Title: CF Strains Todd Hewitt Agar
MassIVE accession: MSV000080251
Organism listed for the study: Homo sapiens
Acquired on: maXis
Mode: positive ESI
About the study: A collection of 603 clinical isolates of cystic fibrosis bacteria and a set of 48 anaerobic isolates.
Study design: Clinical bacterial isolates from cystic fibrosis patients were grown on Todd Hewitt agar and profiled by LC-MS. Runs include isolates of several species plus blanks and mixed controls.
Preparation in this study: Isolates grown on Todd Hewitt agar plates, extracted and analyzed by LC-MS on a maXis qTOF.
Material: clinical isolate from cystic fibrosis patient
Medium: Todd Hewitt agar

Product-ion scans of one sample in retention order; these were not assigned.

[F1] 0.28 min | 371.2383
```text
110.071 | 0.07
118.087 | 0.60
125.070 | 0.07
140.068 | 0.27
164.030 | 0.07
167.117 | 0.12
176.059 | 0.07
176.160 | 0.05
184.978 | 0.10
192.106 | 0.07
194.129 | 0.10
194.962 | 0.06
195.112 | 1.00
196.114 | 0.11
237.138 | 0.06
254.159 | 0.73
255.159 | 0.10
257.098 | 0.11
```

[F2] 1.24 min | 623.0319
```text
205.928 | 0.39
241.123 | 0.45
249.078 | 0.49
262.977 | 0.42
263.112 | 0.40
269.934 | 0.37
328.194 | 0.45
372.039 | 0.48
382.188 | 0.46
413.984 | 0.39
414.186 | 0.38
430.882 | 0.44
510.020 | 0.38
540.002 | 0.65
550.973 | 0.44
557.999 | 0.72
558.046 | 0.53
623.029 | 1.00
```

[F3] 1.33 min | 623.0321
```text
102.053 | 0.52
129.055 | 0.60
172.961 | 0.64
234.124 | 0.66
237.124 | 0.52
250.910 | 0.54
348.045 | 0.50
358.160 | 0.57
364.046 | 0.65
393.952 | 0.54
413.976 | 0.54
437.418 | 0.59
472.530 | 0.52
475.985 | 0.51
508.091 | 0.54
515.615 | 0.52
540.008 | 0.97
623.030 | 1.00
```

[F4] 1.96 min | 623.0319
```text
125.994 | 0.51
188.070 | 0.56
213.090 | 0.48
249.062 | 0.40
310.900 | 0.46
311.946 | 0.44
316.138 | 0.43
340.920 | 0.52
383.919 | 0.41
384.980 | 0.50
443.886 | 0.38
455.982 | 0.74
460.192 | 0.40
463.559 | 0.53
519.396 | 0.38
540.006 | 0.90
541.011 | 0.63
623.029 | 1.00
```

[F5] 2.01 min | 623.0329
```text
125.991 | 0.75
132.980 | 0.86
167.993 | 0.75
189.088 | 0.86
190.079 | 0.75
195.072 | 1.00
215.275 | 0.69
289.937 | 0.93
341.008 | 0.69
353.020 | 0.99
399.026 | 0.67
415.976 | 0.88
417.669 | 0.70
444.968 | 0.84
464.235 | 0.71
476.004 | 0.97
525.950 | 0.75
590.722 | 0.67
```

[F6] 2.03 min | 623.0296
```text
106.952 | 0.81
289.122 | 0.70
290.943 | 0.89
292.917 | 0.70
331.950 | 0.71
336.114 | 0.74
357.976 | 0.73
414.344 | 0.77
416.203 | 0.68
453.123 | 0.82
465.023 | 0.81
475.538 | 0.73
478.973 | 1.00
494.030 | 0.75
514.776 | 0.86
536.138 | 0.70
540.011 | 0.88
541.003 | 0.74
```

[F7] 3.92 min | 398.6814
```text
198.144 | 0.13
221.097 | 0.21
244.087 | 0.12
245.130 | 0.14
260.200 | 0.12
261.135 | 0.13
275.123 | 0.22
285.128 | 0.39
286.162 | 0.12
302.141 | 0.12
317.129 | 0.12
326.146 | 1.00
326.182 | 0.12
327.147 | 0.25
340.146 | 0.30
342.207 | 0.12
349.148 | 0.22
398.687 | 0.31
```

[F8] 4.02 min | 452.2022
```text
104.054 | 0.24
229.153 | 0.29
306.128 | 0.31
314.143 | 0.39
323.149 | 0.28
337.141 | 0.21
341.666 | 0.29
347.156 | 0.22
363.678 | 0.22
364.674 | 0.33
386.681 | 0.65
387.183 | 0.56
387.688 | 0.22
406.182 | 0.25
419.193 | 0.26
428.200 | 0.32
429.208 | 0.22
452.200 | 1.00
```

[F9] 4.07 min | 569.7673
```text
211.147 | 0.19
217.134 | 0.18
229.154 | 0.28
235.153 | 0.23
244.133 | 0.19
245.130 | 0.21
430.684 | 0.22
441.213 | 0.19
441.717 | 0.26
442.219 | 0.26
512.754 | 0.20
525.255 | 0.68
525.765 | 0.44
526.270 | 0.24
561.249 | 0.62
562.252 | 0.31
563.258 | 0.27
569.767 | 1.00
```

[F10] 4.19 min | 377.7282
```text
136.028 | 0.14
136.072 | 0.14
169.133 | 0.36
184.148 | 0.20
197.129 | 1.00
210.082 | 0.14
223.059 | 0.15
223.156 | 0.16
230.158 | 0.17
263.141 | 0.39
272.130 | 0.13
294.181 | 0.25
295.189 | 0.14
296.198 | 0.62
305.178 | 0.14
309.164 | 0.15
365.255 | 0.25
367.268 | 0.24
```

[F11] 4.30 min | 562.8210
```text
136.080 | 0.42
169.135 | 0.48
171.147 | 0.82
199.110 | 0.58
199.144 | 0.60
227.102 | 0.84
229.152 | 0.49
235.146 | 0.35
244.127 | 0.35
247.128 | 0.31
292.171 | 0.32
344.181 | 1.00
431.217 | 0.30
446.675 | 0.31
450.158 | 0.30
455.260 | 0.40
464.266 | 0.30
523.346 | 0.30
```

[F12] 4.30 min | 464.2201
```text
120.083 | 0.42
143.118 | 0.15
195.109 | 0.18
227.101 | 0.22
247.140 | 0.16
250.141 | 0.20
296.169 | 0.16
325.976 | 0.15
347.133 | 0.16
358.151 | 0.29
372.139 | 0.18
391.687 | 0.24
407.678 | 1.00
408.178 | 0.61
408.670 | 0.17
414.683 | 0.17
419.072 | 0.16
464.225 | 0.75
```

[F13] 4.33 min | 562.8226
```text
119.054 | 0.17
136.076 | 0.25
181.780 | 0.21
189.141 | 0.20
227.105 | 0.39
231.090 | 0.18
233.128 | 0.19
235.143 | 0.25
236.149 | 0.30
243.131 | 0.18
244.129 | 1.00
299.170 | 0.17
310.372 | 0.18
344.179 | 0.21
360.193 | 0.23
365.214 | 0.20
395.226 | 0.19
423.299 | 0.18
```

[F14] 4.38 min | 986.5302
```text
337.220 | 0.26
360.188 | 0.29
365.216 | 0.52
383.228 | 0.25
480.281 | 0.94
481.285 | 0.19
512.255 | 0.16
610.349 | 0.17
627.350 | 0.28
673.375 | 0.17
724.406 | 0.49
725.405 | 0.17
812.765 | 0.18
825.933 | 0.16
872.481 | 0.18
873.486 | 0.21
984.476 | 0.16
986.527 | 1.00
```

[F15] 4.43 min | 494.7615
```text
116.070 | 0.71
126.059 | 0.26
136.078 | 0.43
169.132 | 0.58
197.129 | 0.30
245.123 | 0.63
263.141 | 0.67
264.134 | 0.32
296.195 | 0.51
310.135 | 0.65
337.219 | 0.33
360.193 | 1.00
361.192 | 0.46
381.212 | 0.34
382.175 | 0.57
389.219 | 0.39
409.210 | 0.36
481.243 | 0.97
```

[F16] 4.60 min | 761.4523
```text
98.056 | 0.11
189.778 | 0.12
197.046 | 0.13
263.138 | 0.14
265.145 | 0.10
295.044 | 0.12
360.193 | 1.00
361.194 | 0.30
405.234 | 0.15
500.267 | 0.11
524.292 | 0.12
542.542 | 0.12
573.828 | 0.13
575.214 | 0.12
587.167 | 0.10
621.916 | 0.10
669.132 | 0.11
678.302 | 0.11
```

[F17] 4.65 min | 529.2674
```text
120.083 | 0.10
122.925 | 0.10
130.063 | 0.14
155.083 | 0.12
227.118 | 1.00
227.178 | 0.11
228.118 | 0.18
252.077 | 0.10
255.114 | 1.00
256.116 | 0.23
261.073 | 0.10
271.151 | 0.11
275.140 | 0.13
276.993 | 0.10
280.005 | 0.12
283.108 | 0.30
293.139 | 0.11
441.182 | 0.12
```

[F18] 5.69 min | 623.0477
```text
183.128 | 0.74
262.909 | 0.67
295.686 | 0.76
305.943 | 0.54
362.693 | 0.56
421.970 | 0.54
439.900 | 0.73
466.766 | 0.55
466.963 | 0.58
482.993 | 0.61
487.218 | 0.66
508.069 | 0.67
525.996 | 0.54
526.995 | 0.56
592.100 | 0.65
601.073 | 0.75
619.682 | 0.76
621.416 | 1.00
```

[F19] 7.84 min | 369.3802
```text
109.106 | 0.11
111.113 | 0.10
137.090 | 0.10
140.067 | 0.12
166.988 | 0.13
184.778 | 0.10
237.191 | 0.11
247.090 | 0.11
275.918 | 0.13
283.260 | 0.11
296.873 | 0.08
311.135 | 0.12
315.191 | 0.13
321.223 | 0.08
324.325 | 1.00
324.361 | 0.09
325.327 | 0.15
367.151 | 0.10
```

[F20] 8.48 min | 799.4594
```text
90.988 | 0.10
117.093 | 0.10
138.902 | 0.09
140.909 | 0.10
140.965 | 0.08
157.122 | 0.10
297.021 | 0.09
353.265 | 1.00
353.330 | 0.10
354.269 | 0.47
355.276 | 0.16
427.181 | 0.10
450.116 | 0.09
465.213 | 0.12
465.353 | 0.22
468.220 | 0.12
547.318 | 0.10
723.030 | 0.10
```

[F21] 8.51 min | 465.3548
```text
80.945 | 0.07
85.069 | 0.07
116.985 | 0.07
132.109 | 0.09
135.005 | 0.09
136.934 | 0.06
140.144 | 0.07
311.153 | 0.07
311.303 | 0.08
316.043 | 0.08
336.155 | 0.06
345.059 | 0.09
352.144 | 0.08
353.229 | 0.14
353.275 | 0.06
355.067 | 0.10
368.358 | 0.09
465.355 | 1.00
```

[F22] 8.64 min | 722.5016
```text
89.064 | 0.07
135.003 | 0.07
171.121 | 0.09
244.979 | 0.10
274.965 | 0.08
338.203 | 0.08
399.119 | 0.08
404.346 | 0.11
428.143 | 0.08
499.321 | 0.08
519.275 | 0.08
551.326 | 0.13
579.529 | 0.08
608.389 | 0.12
663.458 | 0.12
685.439 | 1.00
686.438 | 0.08
720.495 | 0.08
```

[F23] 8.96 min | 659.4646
```text
157.122 | 0.08
175.015 | 0.07
175.065 | 0.07
175.096 | 0.06
175.139 | 0.09
177.117 | 0.07
186.125 | 0.08
310.901 | 0.06
319.218 | 0.07
439.200 | 0.09
469.119 | 0.08
495.270 | 0.17
505.340 | 0.08
551.328 | 0.74
607.392 | 1.00
608.437 | 0.09
624.428 | 0.06
656.839 | 0.06
```

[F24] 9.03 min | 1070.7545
```text
204.894 | 0.12
221.174 | 0.30
236.160 | 0.18
250.175 | 0.23
250.218 | 0.12
266.179 | 0.31
300.229 | 0.12
356.094 | 0.11
362.314 | 0.13
406.329 | 0.45
408.311 | 0.42
411.302 | 0.28
412.313 | 0.12
685.430 | 1.00
686.442 | 0.49
687.441 | 0.15
687.554 | 0.12
747.093 | 0.11
```

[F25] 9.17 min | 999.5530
```text
123.943 | 0.08
178.148 | 0.07
190.236 | 0.07
242.854 | 0.07
245.976 | 0.08
249.901 | 0.07
278.827 | 0.07
282.823 | 0.11
337.105 | 1.00
338.109 | 0.27
338.150 | 0.09
339.110 | 0.09
339.194 | 0.09
339.290 | 0.09
340.284 | 0.09
341.229 | 0.09
685.435 | 0.17
686.438 | 0.08
```

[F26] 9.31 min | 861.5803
```text
117.091 | 0.10
150.159 | 0.11
176.071 | 0.10
197.068 | 0.18
199.130 | 1.00
201.107 | 0.10
204.127 | 0.14
207.208 | 0.13
313.278 | 0.11
371.160 | 0.10
464.039 | 0.11
522.955 | 0.11
590.500 | 0.12
682.990 | 0.10
685.437 | 0.31
685.505 | 0.11
859.573 | 0.12
859.654 | 0.11
```

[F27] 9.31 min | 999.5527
```text
178.012 | 0.12
252.879 | 0.11
293.172 | 0.11
334.862 | 0.12
336.271 | 0.11
337.106 | 1.00
338.108 | 0.24
339.289 | 0.13
340.348 | 0.12
340.388 | 0.12
341.229 | 0.12
600.957 | 0.12
685.431 | 0.21
686.452 | 0.16
687.434 | 0.16
792.912 | 0.11
834.245 | 0.16
926.803 | 0.11
```

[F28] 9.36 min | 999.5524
```text
115.086 | 0.11
211.867 | 0.12
218.928 | 0.13
336.228 | 0.10
337.105 | 1.00
337.182 | 0.14
338.106 | 0.28
338.143 | 0.10
338.168 | 0.10
339.121 | 0.11
339.257 | 0.11
339.287 | 0.11
341.240 | 0.16
646.415 | 0.10
663.461 | 0.26
685.437 | 0.15
686.449 | 0.27
687.440 | 0.10
```

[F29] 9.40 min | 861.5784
```text
123.121 | 0.17
159.142 | 0.12
180.133 | 0.14
199.130 | 1.00
200.130 | 0.23
201.139 | 0.17
204.110 | 0.11
204.133 | 0.12
299.259 | 0.14
305.086 | 0.13
369.804 | 0.12
386.762 | 0.15
425.351 | 0.16
603.900 | 0.14
685.437 | 0.21
686.092 | 0.14
686.444 | 0.17
686.529 | 0.12
```

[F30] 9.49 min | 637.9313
```text
81.031 | 0.21
87.045 | 0.62
108.086 | 0.27
137.134 | 0.22
200.120 | 0.52
203.128 | 1.00
229.142 | 0.25
230.136 | 0.24
258.161 | 0.24
283.254 | 0.21
287.175 | 0.25
294.004 | 0.21
311.357 | 0.22
341.199 | 0.22
518.333 | 0.22
580.304 | 0.24
634.425 | 0.40
636.391 | 0.25
```

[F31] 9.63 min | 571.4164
```text
124.082 | 0.20
133.088 | 0.20
184.891 | 0.14
201.860 | 0.14
211.112 | 0.16
287.148 | 0.14
322.375 | 0.15
329.290 | 0.14
346.789 | 0.17
351.186 | 0.17
355.093 | 0.14
356.263 | 0.15
423.331 | 0.19
497.097 | 0.16
543.871 | 0.14
568.393 | 0.14
569.412 | 0.28
571.416 | 1.00
```

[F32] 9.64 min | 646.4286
```text
179.077 | 0.15
189.124 | 0.22
233.073 | 0.16
235.137 | 0.18
245.131 | 0.25
263.167 | 0.16
280.156 | 0.32
286.094 | 0.19
298.163 | 0.16
307.206 | 0.17
381.287 | 0.15
474.289 | 0.15
534.300 | 0.29
577.089 | 0.15
586.404 | 0.31
588.423 | 0.18
643.592 | 0.20
646.427 | 1.00
```

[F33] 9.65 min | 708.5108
```text
288.156 | 0.13
342.158 | 0.08
439.204 | 0.09
495.264 | 0.66
496.272 | 0.27
535.439 | 0.09
551.327 | 0.74
552.331 | 0.30
553.333 | 0.12
575.963 | 0.07
607.389 | 1.00
608.393 | 0.45
609.390 | 0.16
610.384 | 0.12
663.451 | 0.87
664.456 | 0.49
665.461 | 0.12
706.509 | 0.08
```

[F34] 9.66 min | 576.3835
```text
87.053 | 0.15
90.065 | 0.12
114.132 | 0.16
166.095 | 0.13
167.093 | 0.13
181.198 | 0.14
184.832 | 0.14
188.119 | 0.14
254.148 | 0.14
307.133 | 0.13
431.175 | 0.14
513.339 | 0.12
537.317 | 0.46
539.298 | 0.16
569.310 | 0.15
573.531 | 0.17
574.433 | 0.16
576.386 | 1.00
```

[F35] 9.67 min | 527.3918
```text
107.086 | 0.07
139.144 | 0.07
168.071 | 0.08
170.053 | 0.08
184.886 | 0.08
185.890 | 0.07
191.901 | 0.08
226.112 | 0.08
255.243 | 0.08
271.150 | 0.07
283.180 | 0.08
294.119 | 0.07
407.377 | 0.09
471.373 | 0.07
501.383 | 0.07
512.083 | 0.08
525.295 | 0.07
527.389 | 1.00
```

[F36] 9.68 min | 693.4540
```text
211.090 | 0.37
227.127 | 0.20
233.198 | 0.13
251.077 | 0.11
437.215 | 0.16
438.228 | 0.18
443.803 | 0.13
483.370 | 0.16
495.276 | 0.17
505.350 | 0.23
551.327 | 0.14
607.385 | 0.14
663.442 | 0.13
664.458 | 0.12
690.418 | 0.12
690.521 | 0.12
691.454 | 0.20
693.456 | 1.00
```

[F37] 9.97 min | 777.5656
```text
87.047 | 0.14
99.084 | 0.12
115.079 | 0.16
117.091 | 0.32
133.091 | 0.12
175.137 | 0.20
186.124 | 0.22
258.173 | 0.13
495.261 | 0.19
521.306 | 0.13
551.333 | 0.37
607.393 | 0.46
608.386 | 0.16
609.384 | 0.17
609.441 | 0.13
663.452 | 0.19
775.665 | 0.13
777.567 | 1.00
```

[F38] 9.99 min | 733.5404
```text
117.094 | 0.10
131.034 | 0.10
184.078 | 0.10
208.116 | 0.09
248.172 | 0.09
261.168 | 0.16
273.188 | 0.10
285.815 | 0.10
297.188 | 0.10
591.533 | 0.15
592.544 | 0.10
604.464 | 0.10
607.384 | 0.11
626.026 | 0.11
664.470 | 0.11
689.440 | 0.12
731.515 | 0.12
733.543 | 1.00
```

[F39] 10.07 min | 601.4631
```text
86.966 | 0.05
87.044 | 0.07
124.089 | 0.06
184.886 | 0.07
235.139 | 0.05
281.167 | 0.05
343.237 | 0.05
345.151 | 0.05
349.385 | 0.05
409.273 | 0.07
432.233 | 0.05
432.477 | 0.05
496.344 | 0.05
508.204 | 0.06
530.350 | 0.05
555.355 | 0.05
598.886 | 0.07
601.464 | 1.00
```

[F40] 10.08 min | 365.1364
```text
105.071 | 0.64
124.111 | 0.50
142.081 | 0.36
149.130 | 0.41
183.189 | 1.00
184.170 | 0.57
184.880 | 0.39
184.899 | 0.34
185.053 | 0.44
218.275 | 0.50
255.164 | 0.53
263.125 | 0.53
267.019 | 0.50
308.131 | 0.39
308.173 | 0.55
322.169 | 0.35
324.356 | 0.50
346.186 | 0.35
```

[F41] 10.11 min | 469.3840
```text
105.077 | 0.87
113.134 | 0.63
175.971 | 0.79
184.890 | 0.62
198.967 | 0.78
214.252 | 0.73
238.065 | 0.63
239.155 | 0.72
242.952 | 1.00
355.071 | 0.71
387.167 | 0.72
405.170 | 0.87
425.289 | 0.63
428.357 | 0.65
466.532 | 0.94
467.201 | 0.60
467.255 | 0.71
467.539 | 0.70
```

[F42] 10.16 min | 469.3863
```text
167.875 | 0.03
182.040 | 0.03
198.962 | 0.02
209.902 | 0.02
212.237 | 0.03
229.007 | 0.02
242.209 | 0.02
242.956 | 0.03
254.243 | 0.02
269.269 | 0.02
355.059 | 0.02
401.250 | 0.02
419.928 | 0.02
425.363 | 0.02
426.795 | 0.02
430.314 | 0.02
467.278 | 0.02
469.386 | 1.00
```

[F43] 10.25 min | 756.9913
```text
87.046 | 0.86
117.088 | 0.35
122.949 | 0.29
186.126 | 0.26
200.121 | 0.30
203.124 | 0.21
204.141 | 0.27
229.142 | 0.23
233.171 | 0.22
244.167 | 0.25
263.245 | 0.25
293.199 | 0.24
377.249 | 0.30
432.667 | 0.26
515.309 | 0.21
564.513 | 0.21
569.123 | 0.20
756.995 | 1.00
```

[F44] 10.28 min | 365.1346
```text
122.110 | 0.35
163.147 | 0.27
183.190 | 0.47
205.216 | 0.20
220.968 | 0.24
244.099 | 0.20
256.254 | 0.20
263.126 | 0.25
278.188 | 0.29
307.270 | 0.23
317.150 | 0.27
322.315 | 0.23
338.126 | 0.21
349.327 | 0.22
363.192 | 0.20
363.262 | 0.22
363.322 | 0.22
365.138 | 1.00
```

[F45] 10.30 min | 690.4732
```text
79.895 | 0.07
175.137 | 0.09
177.117 | 0.07
190.901 | 0.08
214.133 | 0.08
215.160 | 0.12
261.169 | 0.08
284.242 | 0.07
382.158 | 0.07
410.223 | 0.08
546.457 | 0.07
577.508 | 0.09
631.471 | 0.07
686.950 | 0.08
687.132 | 0.07
687.459 | 0.15
688.475 | 1.00
690.472 | 0.35
```

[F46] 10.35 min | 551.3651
```text
89.059 | 0.71
117.088 | 0.66
132.107 | 1.00
149.023 | 0.73
186.128 | 0.69
205.195 | 0.65
209.015 | 0.72
260.160 | 0.67
282.279 | 0.90
294.139 | 0.75
302.711 | 0.75
354.947 | 0.77
385.192 | 0.66
464.380 | 0.64
511.605 | 0.66
548.600 | 0.92
549.345 | 0.78
549.465 | 0.79
```

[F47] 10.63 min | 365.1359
```text
85.102 | 0.98
105.033 | 0.78
148.139 | 0.73
161.024 | 0.59
182.051 | 0.88
183.188 | 0.56
185.197 | 0.91
197.083 | 0.88
207.060 | 0.73
208.140 | 0.50
211.119 | 1.00
283.161 | 0.78
284.296 | 0.59
290.799 | 0.62
324.328 | 0.69
349.316 | 0.61
362.237 | 0.69
363.331 | 0.66
```

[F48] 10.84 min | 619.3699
```text
90.977 | 0.15
173.116 | 0.16
181.952 | 0.15
274.952 | 0.13
333.312 | 0.13
348.989 | 0.16
361.159 | 0.14
375.173 | 0.21
389.029 | 0.15
419.330 | 0.13
460.826 | 0.14
487.185 | 0.13
573.364 | 0.35
616.569 | 0.13
616.645 | 0.14
617.524 | 0.15
617.581 | 0.17
619.367 | 1.00
```

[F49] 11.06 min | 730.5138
```text
87.045 | 0.23
166.136 | 0.19
168.876 | 0.20
170.793 | 0.21
186.119 | 0.20
188.116 | 0.20
206.099 | 0.22
206.159 | 0.18
227.234 | 0.19
280.084 | 0.29
299.114 | 0.19
670.953 | 0.18
685.428 | 0.19
686.454 | 0.27
691.018 | 0.17
727.465 | 0.62
728.462 | 0.55
730.521 | 1.00
```

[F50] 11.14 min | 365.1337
```text
143.094 | 1.00
164.125 | 0.72
171.948 | 0.86
183.189 | 0.58
184.885 | 0.85
298.303 | 0.55
322.189 | 0.65
322.318 | 0.52
327.104 | 0.69
336.132 | 0.43
344.128 | 0.82
363.166 | 0.78
363.336 | 0.52
```

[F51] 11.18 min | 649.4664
```text
85.100 | 0.12
90.975 | 0.12
148.987 | 0.12
151.074 | 0.14
169.052 | 0.15
176.084 | 0.15
213.078 | 0.50
490.336 | 0.13
507.811 | 0.13
512.431 | 0.15
535.578 | 0.15
537.343 | 0.29
646.442 | 0.28
646.518 | 0.13
646.953 | 0.15
647.445 | 0.93
647.521 | 0.14
649.465 | 1.00
```

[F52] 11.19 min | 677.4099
```text
118.089 | 0.09
133.083 | 0.09
195.170 | 0.11
216.919 | 0.09
222.879 | 0.08
226.951 | 0.08
315.295 | 0.09
403.129 | 0.08
428.152 | 0.08
469.300 | 0.09
496.257 | 0.08
543.549 | 0.08
547.221 | 0.08
563.462 | 0.09
577.507 | 0.09
673.456 | 0.08
675.447 | 0.11
677.409 | 1.00
```

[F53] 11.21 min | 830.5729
```text
117.093 | 0.27
118.091 | 0.18
160.106 | 0.15
186.120 | 0.17
200.119 | 0.20
216.926 | 0.14
307.168 | 0.18
330.163 | 0.15
352.172 | 0.17
418.953 | 0.16
433.084 | 0.16
448.926 | 0.15
565.179 | 0.15
658.433 | 0.15
770.564 | 0.17
827.522 | 0.19
828.746 | 0.17
830.569 | 1.00
```

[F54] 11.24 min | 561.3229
```text
135.002 | 0.14
226.960 | 0.16
241.225 | 0.16
255.224 | 0.13
282.269 | 0.39
310.315 | 0.22
350.281 | 0.14
417.384 | 0.17
445.278 | 0.16
461.271 | 0.16
485.293 | 0.17
515.312 | 0.34
516.324 | 0.16
538.908 | 0.16
557.891 | 0.14
559.379 | 0.85
559.512 | 1.00
561.330 | 0.58
```

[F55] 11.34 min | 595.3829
```text
133.086 | 0.16
133.828 | 0.18
177.114 | 0.16
185.046 | 0.15
256.961 | 0.14
310.305 | 0.18
323.194 | 0.17
327.326 | 0.16
355.075 | 0.14
455.255 | 0.15
510.847 | 0.15
515.386 | 0.14
538.978 | 0.16
548.360 | 0.14
554.990 | 0.18
593.432 | 0.15
593.510 | 0.35
595.383 | 1.00
```

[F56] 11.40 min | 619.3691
```text
162.014 | 0.15
193.118 | 0.12
198.862 | 0.13
216.924 | 0.15
226.954 | 0.14
242.274 | 0.15
296.994 | 0.14
357.278 | 0.14
399.258 | 0.12
411.712 | 0.16
455.023 | 0.13
551.340 | 0.13
552.811 | 0.15
554.869 | 0.15
573.363 | 0.15
617.378 | 0.16
617.457 | 0.20
619.373 | 1.00
```

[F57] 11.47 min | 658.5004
```text
117.093 | 0.12
133.100 | 0.09
161.129 | 0.09
179.071 | 0.09
225.071 | 0.11
226.953 | 0.14
236.986 | 0.11
283.340 | 0.09
312.831 | 0.13
425.304 | 0.10
475.295 | 0.11
489.449 | 0.09
544.354 | 0.33
545.462 | 0.11
546.370 | 0.23
601.442 | 0.10
656.484 | 0.43
658.497 | 1.00
```

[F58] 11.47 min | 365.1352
```text
116.052 | 0.58
135.005 | 0.69
162.013 | 0.52
162.047 | 0.75
166.164 | 0.64
183.178 | 0.82
216.028 | 0.63
275.083 | 0.79
320.212 | 1.00
322.136 | 0.53
323.175 | 0.33
341.335 | 0.62
363.158 | 0.44
363.215 | 0.78
363.264 | 0.52
```

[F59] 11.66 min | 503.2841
```text
148.941 | 0.13
162.994 | 0.12
177.111 | 0.12
184.891 | 0.13
216.920 | 0.12
241.111 | 0.14
276.274 | 0.11
285.214 | 0.13
289.159 | 0.12
296.911 | 0.11
301.160 | 0.12
306.305 | 0.13
314.074 | 0.11
320.981 | 0.12
363.079 | 0.16
501.338 | 0.23
501.380 | 0.23
503.283 | 1.00
```

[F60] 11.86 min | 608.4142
```text
200.953 | 0.15
216.930 | 0.15
258.158 | 0.12
275.985 | 0.14
291.205 | 0.12
298.857 | 0.12
322.701 | 0.14
341.361 | 0.13
344.922 | 0.13
368.337 | 0.12
385.162 | 0.12
392.970 | 0.12
588.381 | 0.11
591.601 | 0.11
605.433 | 0.14
605.504 | 0.15
606.395 | 0.29
608.411 | 1.00
```

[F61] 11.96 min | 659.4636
```text
122.102 | 0.22
135.002 | 0.21
163.000 | 0.16
176.042 | 0.18
176.068 | 0.22
319.008 | 0.18
319.211 | 0.16
374.271 | 0.18
388.852 | 0.16
419.243 | 0.16
429.321 | 0.19
467.248 | 0.18
495.274 | 0.30
551.330 | 0.18
641.105 | 0.16
656.834 | 0.16
657.874 | 0.16
659.465 | 1.00
```

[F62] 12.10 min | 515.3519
```text
90.980 | 0.11
121.923 | 0.13
133.088 | 0.12
135.005 | 0.11
158.968 | 0.19
176.064 | 0.12
242.853 | 0.11
256.256 | 0.11
278.177 | 0.12
283.258 | 0.13
284.263 | 0.17
319.110 | 0.11
372.161 | 0.12
469.365 | 0.14
513.417 | 0.13
513.436 | 0.18
513.515 | 0.13
515.353 | 1.00
```

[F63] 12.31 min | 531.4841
```text
106.074 | 0.13
158.804 | 0.13
161.018 | 0.15
165.115 | 0.14
175.036 | 0.12
242.097 | 0.13
260.941 | 0.12
325.259 | 0.13
336.891 | 0.12
345.136 | 0.17
368.143 | 0.12
384.973 | 0.12
466.264 | 0.11
516.470 | 0.14
519.311 | 0.13
529.418 | 0.14
529.815 | 0.11
531.485 | 1.00
```

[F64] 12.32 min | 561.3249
```text
80.954 | 0.12
90.978 | 0.16
93.003 | 0.17
120.017 | 0.13
132.985 | 0.15
165.092 | 0.12
237.140 | 0.16
298.963 | 0.14
309.105 | 0.14
324.320 | 0.14
343.134 | 0.13
457.275 | 0.20
501.001 | 0.15
515.318 | 0.21
516.314 | 0.14
559.382 | 0.65
559.520 | 0.57
561.324 | 1.00
```

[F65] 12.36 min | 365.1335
```text
110.093 | 0.70
178.782 | 0.80
183.183 | 0.65
184.885 | 0.72
226.946 | 0.44
227.945 | 0.69
252.875 | 0.80
262.867 | 1.00
302.174 | 0.82
324.315 | 0.63
352.684 | 0.69
363.165 | 0.52
```

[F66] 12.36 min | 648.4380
```text
115.073 | 0.68
117.091 | 0.66
132.097 | 0.39
162.996 | 0.40
175.954 | 0.47
215.140 | 0.47
247.821 | 0.48
255.163 | 0.43
297.709 | 0.47
337.098 | 0.46
365.712 | 0.42
371.992 | 0.49
455.194 | 0.43
565.560 | 0.57
645.360 | 0.43
645.435 | 0.48
645.555 | 0.46
648.440 | 1.00
```

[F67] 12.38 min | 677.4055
```text
117.095 | 0.13
179.175 | 0.15
212.133 | 0.14
218.768 | 0.12
218.918 | 0.14
226.246 | 0.15
255.157 | 0.13
262.989 | 0.13
291.225 | 0.20
296.996 | 0.12
370.736 | 0.13
393.056 | 0.12
481.015 | 0.14
493.322 | 0.14
584.466 | 0.14
663.440 | 0.12
675.093 | 0.16
677.405 | 1.00
```

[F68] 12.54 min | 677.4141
```text
150.103 | 0.13
174.135 | 0.12
200.947 | 0.14
202.896 | 0.16
311.933 | 0.12
355.154 | 0.14
380.997 | 0.12
393.906 | 0.11
551.334 | 0.11
607.387 | 0.13
608.403 | 0.16
663.454 | 0.12
674.524 | 0.13
675.463 | 0.12
675.518 | 0.15
675.568 | 0.24
675.666 | 0.16
677.406 | 1.00
```

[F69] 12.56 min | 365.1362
```text
82.948 | 0.78
159.971 | 0.55
162.052 | 0.52
183.190 | 0.92
184.036 | 0.50
184.173 | 0.58
245.094 | 1.00
245.228 | 0.59
257.156 | 0.70
322.147 | 0.55
350.330 | 0.75
363.254 | 0.95
```

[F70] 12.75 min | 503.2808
```text
105.071 | 0.14
130.160 | 0.15
148.934 | 0.13
162.023 | 0.13
176.063 | 0.14
198.077 | 0.13
209.003 | 0.14
213.006 | 0.13
216.922 | 0.12
302.217 | 0.16
341.199 | 0.13
369.150 | 0.14
371.181 | 0.21
457.277 | 0.18
501.352 | 0.24
501.384 | 0.22
501.428 | 0.30
503.281 | 1.00
```

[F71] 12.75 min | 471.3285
```text
98.926 | 0.18
161.015 | 0.15
176.063 | 0.12
182.209 | 0.15
184.980 | 0.14
212.236 | 0.17
230.244 | 0.13
231.250 | 0.14
233.908 | 0.12
355.221 | 0.16
369.257 | 0.12
389.325 | 0.16
427.269 | 0.19
429.292 | 0.13
452.434 | 0.15
468.535 | 0.16
469.381 | 0.44
471.331 | 1.00
```

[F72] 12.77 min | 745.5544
```text
74.914 | 0.22
107.970 | 0.19
116.073 | 0.17
192.096 | 0.19
214.135 | 0.17
217.087 | 0.17
218.923 | 0.18
226.983 | 0.18
293.870 | 0.18
337.088 | 0.18
387.233 | 0.19
439.144 | 0.28
467.204 | 0.26
487.310 | 0.19
545.885 | 0.20
633.441 | 0.32
634.436 | 0.28
745.554 | 1.00
```

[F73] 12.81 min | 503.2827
```text
118.050 | 0.13
207.031 | 0.13
215.097 | 0.12
227.955 | 0.12
231.079 | 0.10
242.850 | 0.12
259.091 | 0.10
264.990 | 0.10
298.280 | 0.13
312.917 | 0.15
373.115 | 0.13
403.236 | 0.12
405.467 | 0.11
458.278 | 0.13
500.428 | 0.10
501.082 | 0.12
501.315 | 0.12
503.282 | 1.00
```

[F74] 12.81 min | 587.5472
```text
80.949 | 0.17
158.977 | 0.17
177.107 | 0.13
196.862 | 0.15
200.947 | 0.14
208.941 | 0.14
250.172 | 0.17
339.143 | 0.12
429.976 | 0.16
501.451 | 0.13
559.345 | 0.15
568.357 | 0.13
584.531 | 0.13
585.272 | 0.15
585.310 | 0.13
585.430 | 0.13
585.527 | 0.15
587.547 | 1.00
```
